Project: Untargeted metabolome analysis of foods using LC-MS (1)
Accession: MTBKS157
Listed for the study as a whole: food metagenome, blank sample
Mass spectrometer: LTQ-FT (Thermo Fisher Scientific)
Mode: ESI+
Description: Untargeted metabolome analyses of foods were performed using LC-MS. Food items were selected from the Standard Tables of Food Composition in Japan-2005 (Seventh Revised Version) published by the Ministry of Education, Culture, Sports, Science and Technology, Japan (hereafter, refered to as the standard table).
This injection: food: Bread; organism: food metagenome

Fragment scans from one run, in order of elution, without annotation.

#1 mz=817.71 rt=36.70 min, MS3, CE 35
{641.2038, 153} {658.6666, 197} {681.9575, 148} {706.8079, 1000} {719.5984, 183} {739.1190, 391} {740.9349, 191} {744.9262, 732} {746.3403, 167} {747.6855, 173} {751.1700, 711} {752.5495, 338} {773.6906, 271} {777.5965, 177} {778.4800, 193} {784.7193, 161} {804.7537, 812} {805.6070, 307}

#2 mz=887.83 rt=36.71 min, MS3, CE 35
{706.5568, 232} {773.6160, 208} {806.0234, 220} {811.4850, 541} {812.1384, 964} {814.9773, 211} {821.0816, 1000} {822.7469, 289} {838.3279, 306} {840.5670, 488} {841.7309, 246} {843.5849, 423} {844.5414, 219} {848.8984, 346} {850.3411, 488} {862.0728, 331} {872.2811, 342} {876.0250, 231}

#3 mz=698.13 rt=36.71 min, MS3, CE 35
{419.6570, 301} {420.3847, 303} {422.4263, 275} {452.7071, 241} {470.8741, 498} {483.7624, 1000} {484.3671, 615} {520.4916, 586} {584.0140, 395} {594.8126, 279} {608.7671, 302} {633.6177, 454} {637.5583, 185} {649.5266, 635} {659.1414, 615} {665.9836, 493} {670.0573, 574} {679.0062, 222}

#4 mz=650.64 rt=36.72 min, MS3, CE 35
{270.1849, 33} {497.5058, 70} {501.2205, 51} {506.6884, 105} {519.4495, 41} {549.9868, 231} {573.6043, 152} {582.9377, 765} {608.6483, 31} {611.0984, 68} {614.4970, 49} {620.5894, 1000} {621.2480, 46} {626.5966, 86} {638.0475, 60} {641.8404, 71}

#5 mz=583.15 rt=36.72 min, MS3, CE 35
{357.2112, 75} {432.0353, 522} {483.3683, 157} {500.7511, 184} {515.3335, 135} {519.5678, 1000} {526.1564, 141} {539.9057, 173} {543.2921, 120} {544.4304, 288} {545.2056, 168} {549.7404, 229} {555.3576, 142} {568.3814, 73} {571.4589, 442} {572.0814, 362} {573.7408, 827} {574.6205, 70}

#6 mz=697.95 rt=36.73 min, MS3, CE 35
{338.7111, 128} {413.4457, 156} {414.1737, 121} {422.4114, 413} {428.3157, 125} {470.7612, 197} {506.1669, 110} {511.6918, 129} {521.6223, 219} {584.3770, 188} {594.5910, 192} {608.5854, 894} {649.4692, 1000} {654.5143, 110} {659.2297, 371} {665.9694, 179} {682.0842, 175} {687.2332, 383}

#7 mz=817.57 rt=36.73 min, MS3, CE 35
{255.0139, 103} {270.3918, 61} {489.2944, 92} {547.6732, 103} {629.9475, 107} {635.9885, 266} {697.4422, 140} {706.3943, 296} {732.6512, 81} {739.1468, 174} {741.1948, 218} {745.3622, 170} {750.9182, 1000} {752.3929, 149} {754.8522, 142} {786.8115, 181} {795.5167, 79} {804.5278, 355}

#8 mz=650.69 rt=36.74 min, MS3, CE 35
{427.3781, 53} {497.3478, 73} {506.8947, 172} {519.4688, 39} {549.9135, 79} {573.3887, 55} {576.7800, 108} {583.0856, 970} {611.3160, 33} {615.1093, 34} {618.3181, 41} {620.6509, 1000} {621.5416, 42} {626.3284, 32} {637.0142, 32} {638.2843, 54}

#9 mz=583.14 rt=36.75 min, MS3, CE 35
{364.4704, 106} {431.9281, 100} {455.0848, 147} {483.7545, 132} {502.1475, 170} {507.3759, 165} {519.4188, 604} {520.8071, 126} {528.6016, 239} {538.2674, 112} {540.4526, 116} {545.5274, 174} {549.9099, 216} {562.6334, 162} {571.2825, 1000} {572.1164, 476} {573.5583, 817} {576.7350, 108}

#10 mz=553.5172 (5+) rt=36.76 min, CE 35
{437.4656, 68} {465.7614, 47} {517.1247, 55} {520.6583, 279} {526.5917, 131} {583.1164, 430} {611.5552, 113} {620.7156, 122} {642.0783, 53} {646.3156, 69} {650.5931, 1000} {658.6882, 53} {733.8251, 55} {739.5806, 72} {777.4412, 64} {1976.0690, 100} {1978.5969, 88} {1980.0734, 83}

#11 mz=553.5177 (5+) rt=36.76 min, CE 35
{435.4549, 62} {437.4258, 58} {465.6932, 58} {517.4424, 45} {520.6808, 260} {526.5868, 125} {543.8966, 34} {583.1762, 488} {611.6603, 91} {620.8085, 167} {642.2341, 54} {646.4920, 62} {650.6887, 1000} {658.6642, 57} {739.6303, 86} {740.4747, 33} {777.3829, 50} {1998.9208, 34}

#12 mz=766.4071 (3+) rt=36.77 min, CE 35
{373.2609, 226} {509.4330, 907} {551.4348, 533} {679.1147, 325} {704.9255, 175} {874.1969, 336} {889.5364, 223} {941.5178, 243} {963.1041, 724} {963.7173, 578} {1076.2996, 275} {1280.5249, 762} {1281.6781, 246} {1918.8733, 548} {1966.5164, 362} {1976.0848, 282} {1983.6145, 1000} {1984.3461, 438}

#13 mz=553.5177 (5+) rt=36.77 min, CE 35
{435.3899, 42} {437.4097, 45} {465.5389, 60} {517.1351, 34} {520.6255, 263} {522.0010, 42} {526.4697, 102} {579.0101, 33} {583.1052, 353} {611.4998, 133} {620.6677, 104} {646.3500, 60} {650.5825, 1000} {739.6855, 102} {777.2874, 35} {1941.8556, 105} {1971.5114, 36} {1987.6379, 58}

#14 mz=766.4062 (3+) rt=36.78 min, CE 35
{373.2855, 155} {509.4308, 712} {551.4270, 439} {621.9402, 152} {679.0488, 251} {739.5627, 191} {752.3979, 148} {873.8196, 238} {889.5375, 150} {941.4899, 216} {963.0864, 1000} {1017.7292, 379} {1075.4940, 312} {1280.6626, 609} {1918.1746, 150} {1968.3484, 446} {1991.2389, 196} {1994.6014, 202}

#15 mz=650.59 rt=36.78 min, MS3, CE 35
{432.0641, 90} {497.3878, 40} {506.8640, 105} {550.0811, 202} {573.6854, 107} {577.2363, 56} {582.9222, 737} {583.5933, 103} {604.1963, 68} {608.4279, 32} {614.5551, 68} {620.7490, 1000} {626.5502, 41} {637.3401, 40} {638.2134, 81} {638.9025, 44} {642.0006, 71}

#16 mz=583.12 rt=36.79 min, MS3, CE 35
{323.2158, 74} {355.4093, 182} {382.5269, 78} {404.4211, 88} {431.7947, 802} {471.1935, 389} {492.8386, 141} {500.3369, 310} {502.0855, 729} {506.6491, 492} {519.5022, 840} {545.1557, 385} {549.5907, 68} {562.4405, 117} {567.6266, 572} {568.3360, 295} {571.4481, 1000} {574.7006, 333}

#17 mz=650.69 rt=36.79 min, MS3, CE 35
{427.3154, 40} {497.3774, 32} {506.7304, 72} {540.6423, 42} {549.8781, 306} {573.5897, 91} {582.9633, 787} {583.9162, 33} {588.3095, 41} {614.5147, 46} {615.2702, 32} {620.7781, 1000} {625.8289, 71} {626.7757, 36} {638.3849, 31} {639.0635, 31}

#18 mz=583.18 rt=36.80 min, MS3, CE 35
{365.3883, 129} {400.8723, 163} {426.0365, 192} {432.1055, 392} {450.6174, 230} {498.5424, 144} {507.4737, 208} {516.0992, 384} {519.4088, 1000} {520.3357, 311} {533.9450, 180} {544.3325, 258} {545.0549, 143} {547.5911, 180} {550.3955, 846} {555.2098, 281} {558.1096, 199} {573.5282, 286}

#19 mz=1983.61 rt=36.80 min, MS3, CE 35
{854.6603, 94} {1755.6956, 75} {1808.2942, 103} {1823.3416, 178} {1908.0701, 82} {1910.3708, 140} {1924.9368, 193} {1927.3230, 74} {1933.2876, 116} {1952.6018, 138} {1953.7786, 345} {1963.1868, 128} {1964.3455, 98} {1968.6921, 115} {1969.7117, 469} {1974.9475, 1000} {1976.4204, 186} {1977.9304, 980}

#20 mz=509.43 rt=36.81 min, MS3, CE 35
{196.6134, 41} {217.7278, 52} {226.1043, 78} {227.1491, 34} {361.7993, 77} {411.4543, 35} {445.3962, 314} {452.7260, 215} {460.0287, 1000} {467.2521, 65} {492.3868, 77} {495.6685, 390} {500.9293, 287} {501.5760, 85}

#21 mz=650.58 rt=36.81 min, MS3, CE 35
{506.8884, 83} {549.8832, 283} {583.0107, 884} {590.9293, 35} {611.0016, 125} {614.8690, 105} {620.6188, 1000} {625.8071, 43} {626.5632, 65} {637.3074, 46} {637.9962, 77} {638.6379, 51} {641.6317, 81} {642.2830, 82}

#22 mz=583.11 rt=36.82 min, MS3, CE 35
{365.6271, 317} {431.6733, 520} {433.6548, 237} {438.9186, 203} {454.4838, 234} {506.6992, 497} {519.6791, 701} {526.0247, 303} {538.8836, 652} {544.2521, 172} {550.6120, 442} {558.7162, 390} {563.2584, 858} {566.6062, 216} {569.5179, 283} {571.8278, 540} {573.6528, 1000} {576.9661, 620}

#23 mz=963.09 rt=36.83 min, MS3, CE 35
{467.5036, 183} {638.0492, 474} {646.1343, 469} {668.0565, 195} {683.4130, 360} {762.4467, 246} {779.5215, 684} {790.6877, 196} {806.8030, 458} {865.0076, 408} {905.1622, 533} {907.5668, 399} {908.5981, 460} {918.3871, 403} {937.1531, 428} {938.9244, 282} {946.4048, 221} {949.1030, 1000}

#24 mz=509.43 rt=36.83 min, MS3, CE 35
{208.2780, 479} {231.2168, 1000} {355.4345, 832} {395.9871, 387}

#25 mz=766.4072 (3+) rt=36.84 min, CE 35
{373.2126, 141} {445.3441, 185} {509.3460, 618} {509.9795, 161} {551.4662, 479} {678.9511, 163} {873.9101, 161} {941.3620, 181} {963.2632, 1000} {1017.6528, 261} {1075.8135, 374} {1280.5404, 566} {1281.4429, 132} {1796.1049, 133} {1933.6261, 225} {1942.9558, 273} {1991.3289, 155} {1994.6542, 230}

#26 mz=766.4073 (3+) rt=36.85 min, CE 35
{509.4108, 254} {551.5245, 174} {678.9604, 65} {751.2688, 82} {753.3966, 94} {757.2010, 61} {889.7346, 63} {941.3723, 89} {963.0740, 445} {1017.5309, 74} {1075.6553, 194} {1280.5431, 305} {1897.4833, 155} {1915.3248, 107} {1957.2577, 94} {1982.1844, 1000} {1987.3160, 231} {1989.5140, 101}

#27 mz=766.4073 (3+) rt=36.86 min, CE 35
{373.2716, 117} {445.5507, 180} {509.5251, 925} {551.4394, 375} {622.0458, 184} {679.1303, 217} {874.1883, 319} {889.5848, 118} {899.1512, 171} {941.5170, 147} {963.3101, 1000} {964.2469, 314} {1017.7005, 199} {1076.2061, 269} {1280.5299, 503} {1281.5856, 298} {1974.4865, 197} {1981.8512, 296}

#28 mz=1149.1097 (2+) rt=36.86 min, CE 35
{941.5979, 102} {963.1508, 122} {1017.6924, 317} {1280.5903, 150} {1281.6274, 121} {1356.6998, 113} {1746.7888, 103} {1747.5721, 113} {1918.1122, 108} {1924.9294, 127} {1926.0770, 220} {1936.4866, 406} {1959.6570, 1000} {1967.4490, 153} {1969.1403, 328} {1975.6205, 622} {1977.9037, 141} {1985.9504, 239}

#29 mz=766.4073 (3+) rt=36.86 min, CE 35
{373.1735, 148} {445.6210, 169} {509.6120, 1000} {551.4679, 340} {552.4548, 122} {622.1521, 125} {641.0737, 126} {679.5347, 152} {874.2394, 322} {875.0074, 121} {941.4166, 157} {963.4145, 996} {964.1562, 385} {1017.6166, 193} {1018.6441, 186} {1076.0000, 243} {1280.5682, 399} {1281.6591, 405}

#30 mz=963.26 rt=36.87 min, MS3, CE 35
{640.3803, 456} {664.4547, 421} {686.5424, 388} {730.0705, 404} {807.0071, 551} {816.1266, 559} {824.0802, 432} {849.3564, 423} {857.0266, 387} {865.1532, 798} {896.5217, 476} {905.6900, 569} {907.7296, 419} {914.2009, 737} {923.8322, 862} {940.5716, 1000} {945.5174, 788} {949.5322, 423}

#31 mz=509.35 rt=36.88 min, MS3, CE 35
{174.5734, 97} {226.0628, 70} {242.0673, 72} {384.7722, 74} {397.5383, 207} {408.4536, 36} {411.3140, 350} {431.5892, 50} {436.5704, 127} {445.4514, 821} {452.8176, 343} {459.9333, 957} {460.6961, 181} {467.4245, 332} {492.5794, 99} {495.4013, 1000} {496.0239, 56} {500.1590, 44}

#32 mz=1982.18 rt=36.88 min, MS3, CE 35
{1835.4973, 71} {1901.5815, 56} {1932.4373, 38} {1939.4021, 122} {1967.1106, 1000} {1969.4558, 55} {1973.6909, 543} {1977.1116, 30}

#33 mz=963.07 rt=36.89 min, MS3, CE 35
{314.1080, 205} {340.4277, 320} {403.5509, 247} {762.5228, 461} {876.6407, 872} {906.0944, 839} {911.3766, 464} {914.7068, 379} {946.2621, 1000}

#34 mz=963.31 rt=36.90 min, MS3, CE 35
{551.5008, 479} {752.5555, 297} {793.5886, 421} {806.2947, 287} {824.6088, 301} {842.5894, 354} {865.2549, 725} {889.5876, 568} {892.6284, 361} {913.7128, 411} {923.5439, 310} {933.1810, 485} {936.4205, 359} {941.6418, 389} {945.7265, 1000} {949.0676, 929} {949.7058, 429} {954.1945, 525}

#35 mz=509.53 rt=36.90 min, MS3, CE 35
{197.1050, 111} {339.1733, 70} {355.4197, 119} {411.2008, 579} {412.1160, 293} {445.3555, 1000} {446.0712, 753} {452.0385, 298} {454.0468, 569} {459.8984, 534} {460.6251, 713} {464.0131, 83} {467.3915, 864} {468.4930, 192} {487.4005, 417} {492.0803, 168} {495.5692, 704} {500.8648, 438}

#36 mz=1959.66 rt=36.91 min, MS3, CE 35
{1807.5322, 62} {1839.3503, 45} {1844.2053, 38} {1855.7817, 682} {1873.6704, 61} {1912.9324, 96} {1930.0554, 32} {1938.6687, 1000} {1949.5920, 74} {1956.2017, 237}

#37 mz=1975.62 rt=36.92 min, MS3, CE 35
{1753.3833, 263} {1784.8140, 119} {1806.8481, 106} {1840.4207, 130} {1855.6055, 730} {1862.2634, 225} {1869.7197, 495} {1874.7815, 927} {1914.7249, 106} {1929.4961, 252} {1932.1194, 128} {1934.4666, 130} {1940.2336, 721} {1942.6284, 281} {1944.2151, 172} {1951.7273, 403} {1961.7942, 1000} {1969.3655, 367}

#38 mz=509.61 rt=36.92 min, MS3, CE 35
{169.0469, 229} {293.1337, 74} {335.0010, 403} {361.7907, 59} {396.8969, 629} {402.6995, 285} {431.7863, 224} {452.6935, 135} {453.3763, 214} {459.8492, 1000} {467.4217, 207} {468.1959, 88} {495.5292, 506} {500.8116, 144} {504.5336, 40}

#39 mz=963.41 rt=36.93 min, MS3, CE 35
{467.3286, 331} {523.9411, 522} {551.3796, 294} {635.4092, 393} {662.7621, 387} {789.4324, 282} {807.4838, 339} {816.3542, 1000} {833.3510, 307} {857.1183, 207} {865.2155, 292} {866.4385, 397} {891.3630, 324} {914.5886, 626} {924.7495, 223} {946.4434, 646} {948.5590, 380} {949.7812, 459}

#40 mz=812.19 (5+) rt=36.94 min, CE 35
{772.6121, 247} {775.8184, 250} {783.4594, 132} {793.3511, 197} {794.2822, 270} {796.1189, 161} {798.5991, 306} {800.0287, 179} {951.8132, 280} {965.2031, 465} {969.6016, 373} {1949.8597, 138} {1958.7645, 1000} {1964.9402, 184} {1975.4510, 636} {1989.6122, 217} {1990.5681, 300} {1996.7125, 700}

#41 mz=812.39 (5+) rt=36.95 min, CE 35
{782.4931, 113} {783.3588, 178} {790.2144, 172} {793.7479, 134} {798.7709, 166} {799.7494, 178} {801.7095, 145} {942.0892, 117} {945.0457, 167} {951.8702, 140} {965.3611, 146} {1850.9313, 835} {1953.2375, 1000} {1963.1293, 234} {1981.7927, 123} {1987.0958, 159} {1992.0201, 138} {1994.4337, 146}

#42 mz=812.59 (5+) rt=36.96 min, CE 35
{739.2372, 239} {761.7917, 208} {770.6891, 270} {772.4877, 277} {776.0001, 513} {779.9289, 303} {785.8809, 324} {794.1872, 255} {897.0833, 237} {924.2172, 306} {947.6401, 365} {952.2181, 418} {965.3668, 684} {969.9120, 1000} {1888.2200, 855} {1965.0349, 177} {1971.4476, 415} {1975.8752, 320}

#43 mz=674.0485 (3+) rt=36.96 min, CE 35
{565.7858, 261} {597.7280, 68} {603.7117, 499} {634.6231, 195} {647.7491, 66} {656.5018, 82} {788.6760, 234} {792.4160, 115} {844.9996, 109} {845.7521, 95} {848.2919, 1000} {849.1827, 75} {904.8716, 403} {951.1497, 333} {951.9245, 219} {1910.5636, 80} {1958.7668, 78} {1966.7606, 71}

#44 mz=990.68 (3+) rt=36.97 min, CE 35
{920.2048, 440} {937.5004, 340} {942.9226, 552} {946.4890, 295} {952.0281, 485} {952.7474, 314} {963.1576, 445} {969.0900, 1000} {969.8726, 661} {975.5142, 747} {976.1759, 297} {1348.2468, 329} {1370.2833, 478} {1378.7972, 960} {1379.7233, 903} {1380.7123, 367} {1391.7191, 430} {1998.5652, 512}

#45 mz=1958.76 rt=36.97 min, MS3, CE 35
{1793.8723, 335} {1798.3691, 287} {1856.7568, 647} {1859.1514, 198} {1873.7126, 216} {1885.9832, 1000} {1888.4214, 801} {1901.5676, 247} {1907.1946, 485} {1911.0442, 357} {1926.7346, 322} {1937.4712, 674} {1943.8455, 878} {1948.0676, 723} {1948.9248, 541} {1952.5476, 305} {1955.7156, 365} {1956.7529, 211}

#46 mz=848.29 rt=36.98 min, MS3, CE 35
{673.2279, 54} {703.6987, 96} {730.1758, 140} {738.8539, 51} {739.5457, 179} {740.3539, 39} {774.9556, 50} {779.7104, 65} {780.3678, 66} {788.7494, 1000} {789.6335, 39} {792.6570, 56} {804.6584, 65} {817.1387, 110} {826.3985, 75} {839.2247, 124}

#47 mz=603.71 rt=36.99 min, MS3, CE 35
{256.1019, 114} {458.5743, 43} {495.6184, 54} {508.8229, 624} {509.4443, 258} {524.6132, 105} {530.7684, 77} {533.7026, 93} {550.2548, 56} {554.4493, 467} {560.0649, 59} {563.8071, 1000} {565.9989, 723} {574.3959, 145} {576.1905, 202} {577.5440, 42} {588.4949, 95} {591.6913, 498}

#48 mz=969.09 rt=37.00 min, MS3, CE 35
{399.8237, 177} {589.2614, 280} {816.2005, 292} {844.1736, 156} {883.8987, 203} {891.8094, 311} {899.4135, 669} {916.0969, 414} {922.3642, 78} {924.3544, 366} {930.8506, 527} {931.9492, 525} {943.1387, 80} {952.8720, 1000} {954.7863, 350} {956.7923, 96} {958.2608, 80} {959.6558, 145}

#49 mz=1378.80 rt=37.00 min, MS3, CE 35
{1164.1833, 66} {1263.8254, 53} {1293.6040, 68} {1317.9878, 55} {1325.1659, 158} {1336.0641, 206} {1337.7480, 94} {1338.4460, 58} {1344.1348, 44} {1346.7791, 1000} {1348.1318, 36} {1356.7852, 71} {1361.2227, 77} {1364.7800, 74}

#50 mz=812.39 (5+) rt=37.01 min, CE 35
{758.2189, 134} {761.7414, 192} {767.5767, 91} {775.9316, 541} {793.7158, 84} {844.8951, 128} {923.6887, 97} {947.4389, 266} {951.9809, 245} {965.2037, 574} {969.7293, 1000} {1936.7659, 97} {1945.6522, 241} {1957.2711, 152} {1968.8806, 194} {1969.7618, 87} {1994.0524, 201} {1999.9591, 116}

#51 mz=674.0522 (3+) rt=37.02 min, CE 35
{565.9029, 260} {603.6963, 464} {614.8065, 82} {615.4418, 72} {634.6608, 191} {788.7811, 216} {792.4630, 96} {839.3303, 78} {845.2657, 242} {848.2343, 1000} {849.2205, 122} {853.5155, 80} {901.9012, 134} {904.8797, 343} {905.6555, 102} {951.3633, 409} {952.2466, 77} {1968.1917, 488}

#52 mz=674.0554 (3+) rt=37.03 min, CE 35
{565.8946, 356} {603.6469, 394} {634.7388, 124} {646.1283, 119} {659.9429, 104} {788.6873, 165} {792.5742, 119} {845.1445, 300} {848.2040, 1000} {904.8875, 298} {951.2830, 373} {1910.9259, 266} {1917.1204, 100} {1930.5936, 175} {1937.3768, 164} {1950.0763, 163} {1959.4973, 197} {1989.8220, 218}

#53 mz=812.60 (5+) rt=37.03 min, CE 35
{761.8546, 62} {772.3489, 79} {776.0448, 271} {785.4313, 50} {791.4158, 81} {797.5709, 83} {919.2214, 78} {942.8377, 49} {947.6773, 247} {952.1578, 298} {965.3210, 378} {969.7620, 1000} {970.4824, 54} {978.2828, 58} {1917.5414, 56} {1972.2898, 172} {1975.6459, 112} {1995.5677, 78}

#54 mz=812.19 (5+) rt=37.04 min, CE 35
{750.9435, 194} {762.9511, 210} {793.1865, 245} {794.4127, 402} {796.2818, 276} {796.9396, 207} {798.7486, 436} {925.3041, 193} {941.3594, 190} {969.4500, 191} {999.9658, 190} {1877.9998, 252} {1914.9442, 248} {1935.4597, 338} {1951.2623, 344} {1969.9186, 243} {1995.4984, 1000} {1997.6145, 335}

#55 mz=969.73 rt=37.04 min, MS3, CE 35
{410.2908, 212} {470.2739, 78} {510.3445, 192} {855.2895, 389} {856.2916, 240} {865.3162, 77} {866.6821, 503} {879.8470, 1000} {884.1876, 951} {884.8741, 233} {886.6851, 308} {902.5443, 416} {913.4557, 124} {917.8171, 877} {927.8632, 274} {936.5698, 962} {941.1995, 656} {956.1420, 374}

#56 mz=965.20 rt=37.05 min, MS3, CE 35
{475.3972, 334} {498.2774, 174} {690.9590, 139} {695.7883, 270} {823.0156, 74} {844.3907, 369} {855.3926, 512} {879.8956, 591} {880.9793, 310} {884.5449, 1000} {890.0057, 429} {926.0261, 121} {927.3571, 218}

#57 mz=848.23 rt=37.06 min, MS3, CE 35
{457.3894, 33} {468.3100, 35} {596.3759, 57} {703.9154, 185} {729.9395, 104} {730.6497, 61} {738.9244, 131} {739.7043, 81} {770.9953, 67} {771.6306, 33} {774.9329, 39} {779.5231, 120} {788.8345, 1000} {792.5820, 52} {817.0136, 38} {817.6340, 52} {830.2538, 74} {839.1871, 92}

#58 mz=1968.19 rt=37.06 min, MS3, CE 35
{1578.7244, 69} {1777.5830, 174} {1808.7935, 182} {1841.2327, 434} {1847.0830, 123} {1857.1987, 1000} {1861.3755, 417} {1865.9456, 142} {1906.9768, 240} {1915.2527, 432} {1918.7822, 55} {1919.8044, 63} {1935.4504, 983} {1937.2454, 58} {1940.7979, 56} {1941.6160, 77} {1943.4543, 57} {1954.7810, 744}

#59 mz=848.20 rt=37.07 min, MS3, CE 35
{360.5589, 32} {437.7960, 55} {673.6276, 107} {685.4160, 262} {703.7482, 459} {739.1829, 662} {779.6664, 327} {788.7491, 1000} {789.9047, 143} {792.7455, 102} {797.5391, 187} {799.4875, 344} {816.8237, 222} {839.2500, 348}

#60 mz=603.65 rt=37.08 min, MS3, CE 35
{423.7165, 131} {459.5308, 347} {492.6636, 54} {509.1413, 797} {510.8655, 61} {551.9922, 49} {554.4079, 308} {564.1127, 622} {566.1181, 1000} {566.9220, 50} {569.5439, 93} {590.9729, 74} {591.7141, 263}

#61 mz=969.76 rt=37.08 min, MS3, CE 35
{261.9465, 311} {708.1127, 138} {884.2763, 1000} {943.7231, 927} {949.6790, 667} {951.6916, 561}

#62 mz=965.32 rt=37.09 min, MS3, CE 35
{801.7693, 43} {884.6254, 1000} {937.0211, 698} {955.5977, 423}

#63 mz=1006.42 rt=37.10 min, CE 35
{768.0836, 174} {913.2029, 144} {952.7482, 149} {957.1162, 151} {965.3853, 314} {967.2166, 163} {967.9355, 151} {971.5554, 229} {976.3660, 136} {981.5286, 464} {984.8290, 323} {985.4529, 248} {987.2771, 391} {988.3313, 208} {990.8586, 1000} {992.1750, 548} {993.6594, 362} {994.7532, 134}

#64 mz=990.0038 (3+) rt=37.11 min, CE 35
{942.8799, 173} {952.2798, 134} {963.2935, 124} {967.2434, 114} {969.2646, 399} {975.3752, 173} {1370.9540, 172} {1378.8082, 345} {1379.5181, 326} {1392.2632, 124} {1822.3236, 158} {1824.4250, 646} {1886.2233, 227} {1922.8307, 191} {1924.9664, 138} {1952.5673, 455} {1959.4374, 1000} {1966.5304, 135}

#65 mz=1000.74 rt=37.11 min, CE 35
{937.2939, 310} {952.6829, 281} {958.5702, 688} {962.0527, 235} {963.9893, 326} {972.1564, 239} {972.9204, 298} {973.7642, 298} {978.9883, 423} {979.6072, 256} {980.7625, 259} {981.6083, 312} {982.3375, 1000} {983.1488, 298} {984.1665, 579} {986.1919, 511} {987.9832, 719} {988.9048, 983}

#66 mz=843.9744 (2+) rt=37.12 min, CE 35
{523.3529, 86} {551.5143, 467} {670.3259, 628} {762.2158, 70} {770.9793, 163} {776.6389, 66} {798.3052, 143} {825.3243, 167} {826.1293, 136} {889.5693, 163} {1017.6216, 1000} {1018.7178, 199} {1136.5613, 627} {1137.5547, 84} {1242.8604, 78} {1332.5914, 70} {1356.7917, 319} {1431.7556, 106}

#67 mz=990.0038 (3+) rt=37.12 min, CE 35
{913.9276, 236} {936.1119, 255} {943.0663, 260} {952.2043, 270} {960.1700, 226} {969.2198, 687} {969.9547, 313} {976.0083, 387} {1378.7789, 452} {1379.7791, 600} {1380.6063, 243} {1887.3969, 346} {1930.9581, 280} {1961.5675, 235} {1963.6017, 285} {1974.3243, 251} {1982.4031, 729} {1987.5964, 1000}

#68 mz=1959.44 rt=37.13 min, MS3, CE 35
{1801.5337, 130} {1815.1589, 292} {1866.9470, 278} {1893.9260, 102} {1896.1140, 300} {1912.7681, 626} {1913.5254, 1000} {1915.8687, 240} {1917.9180, 579} {1922.6531, 736} {1924.6030, 134} {1925.9612, 155} {1936.3845, 428} {1940.0359, 168} {1944.4612, 233} {1951.1782, 81} {1956.0027, 314} {1957.8909, 107}

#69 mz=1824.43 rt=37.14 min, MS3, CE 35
{1741.2992, 80} {1747.4298, 1000} {1766.9852, 41} {1809.6680, 53}

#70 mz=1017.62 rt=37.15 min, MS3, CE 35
{467.4910, 103} {634.4069, 55} {651.4962, 34} {807.4342, 34} {829.6709, 93} {847.5829, 56} {857.0007, 30} {861.4910, 49} {873.9368, 48} {889.2145, 89} {889.8693, 38} {906.7484, 146} {969.1765, 59} {972.7612, 329} {983.5375, 44} {989.5685, 1000} {1000.7668, 37}

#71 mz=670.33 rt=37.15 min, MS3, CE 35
{209.0654, 63} {234.2337, 367} {324.2822, 299} {331.4495, 164} {340.4371, 175} {427.1357, 538} {445.3888, 702} {507.4088, 131} {524.3826, 630} {554.9261, 384} {573.2412, 106} {635.3651, 1000} {652.3702, 182} {653.3703, 877}

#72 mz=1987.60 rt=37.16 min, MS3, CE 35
{1795.0938, 548} {1851.2200, 60} {1855.5664, 136} {1908.3596, 671} {1911.5559, 691} {1922.6018, 1000} {1928.2805, 76} {1932.6047, 131} {1956.1497, 40} {1957.5925, 30} {1961.5342, 59} {1962.4304, 154} {1963.4561, 219} {1964.7576, 775} {1968.2173, 42}

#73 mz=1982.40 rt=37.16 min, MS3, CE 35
{1849.2881, 42} {1863.7542, 209} {1865.8975, 157} {1875.0967, 121} {1876.0193, 121} {1895.1479, 661} {1899.0520, 33} {1900.4807, 1000} {1914.0930, 329} {1944.5291, 155} {1955.8430, 138} {1957.4661, 93} {1960.7581, 46} {1967.8914, 32} {1972.2278, 284} {1980.0496, 208}

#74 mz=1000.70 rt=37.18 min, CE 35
{903.5032, 591} {938.7744, 270} {957.1271, 421} {967.2003, 236} {969.6012, 281} {970.5605, 304} {972.4150, 438} {974.2104, 456} {976.3667, 363} {977.3055, 336} {981.9200, 794} {982.9773, 487} {983.8259, 1000} {984.5991, 522} {986.9465, 539} {987.8740, 677} {988.6704, 408} {990.7332, 255}
